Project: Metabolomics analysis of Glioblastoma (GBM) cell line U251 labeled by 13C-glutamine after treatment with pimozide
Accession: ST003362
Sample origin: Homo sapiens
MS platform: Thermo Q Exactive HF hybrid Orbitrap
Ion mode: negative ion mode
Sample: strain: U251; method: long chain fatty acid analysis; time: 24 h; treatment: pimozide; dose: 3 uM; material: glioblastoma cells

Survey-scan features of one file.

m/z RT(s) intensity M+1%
569.023 578 1.5e5 -
510.319 578 1.2e5 -
556.364 578 1.9e5 32
440.349 578 1.4e5 31
601.030 578 1.3e5 -
479.338 578 1.1e5 40
597.098 578 1.0e5 -
291.161 578 9.0e4 -
534.283 579 4.4e5 30
548.299 579 3.5e5 30
555.004 579 1.2e5 -
225.186 579 1.2e5 -
669.200 579 1.1e5 -
285.207 579 6.8e5 19
518.251 579 1.3e5 -
247.171 579 1.0e5 -
493.354 579 1.3e5 -
452.270 579 1.9e5 -
350.125 579 1.2e5 -
254.079 579 1.1e5 -
405.066 579 1.6e5 -
522.998 579 9.9e4 -
269.176 579 2.9e5 -
760.408 579 2.3e5 -
754.437 579 1.2e5 -
763.326 580 6.5e5 45
239.068 580 6.4e5 -
716.419 580 5.2e5 37
216.854 580 3.6e5 -
217.854 580 9.0e4 -
785.307 580 1.3e5 -
587.283 580 1.2e5 -
761.412 580 1.1e5 -
255.088 580 1.8e5 -
585.328 580 1.8e5 -
281.176 580 3.0e5 17
555.284 580 2.4e5 -
554.289 580 5.7e5 -
371.244 580 1.3e5 -
283.191 580 1.1e5 -
415.139 580 8.9e4 -
301.111 581 1.6e5 -
600.330 581 8.8e4 -
427.095 581 8.9e4 -
509.335 581 2.6e5 -
729.486 581 1.4e5 -
348.155 581 1.4e5 -
464.997 581 9.9e4 -
368.074 581 9.2e4 -
523.352 581 2.3e5 17
363.078 581 2.2e5 -
363.123 581 1.3e5 -
699.151 581 1.0e5 -
534.253 581 2.1e5 -
586.323 581 1.0e5 -
266.367 582 8.9e4 -
562.315 582 1.4e5 -
494.739 582 2.7e5 -
279.187 582 1.4e5 -
269.150 582 1.1e5 -
576.330 582 1.0e5 -
413.338 583 1.3e5 -
495.739 583 1.0e5 -
620.319 583 3.3e5 -
761.474 583 2.6e5 52
556.345 583 2.3e5 -
611.249 583 1.9e5 -
634.335 583 1.7e5 -
771.503 583 1.6e5 25
334.996 583 9.4e4 -
606.304 583 1.7e5 -
544.335 583 1.3e5 -
770.500 583 3.3e5 -
528.286 583 1.6e5 -
558.351 583 1.3e5 -
610.246 583 4.5e5 -
478.293 583 3.9e5 29
542.328 583 2.6e5 -
394.297 583 2.5e5 -
422.327 583 2.1e5 -
621.324 583 1.0e5 -
408.312 583 4.2e5 26
582.341 583 2.0e5 -
473.004 584 9.7e4 -
614.447 584 1.1e5 -
746.466 584 1.4e5 -
467.323 584 1.1e5 -
533.042 584 8.9e4 -
526.315 584 3.5e5 30
453.307 584 1.3e5 -
372.259 584 1.8e5 -
423.270 584 9.9e4 -
637.411 585 5.8e5 42
357.229 585 1.7e5 -
676.387 585 8.9e4 -
356.280 585 2.1e5 -
363.078 585 1.5e5 -
716.420 585 1.4e5 -
699.489 585 1.3e5 -
342.265 585 1.9e5 -
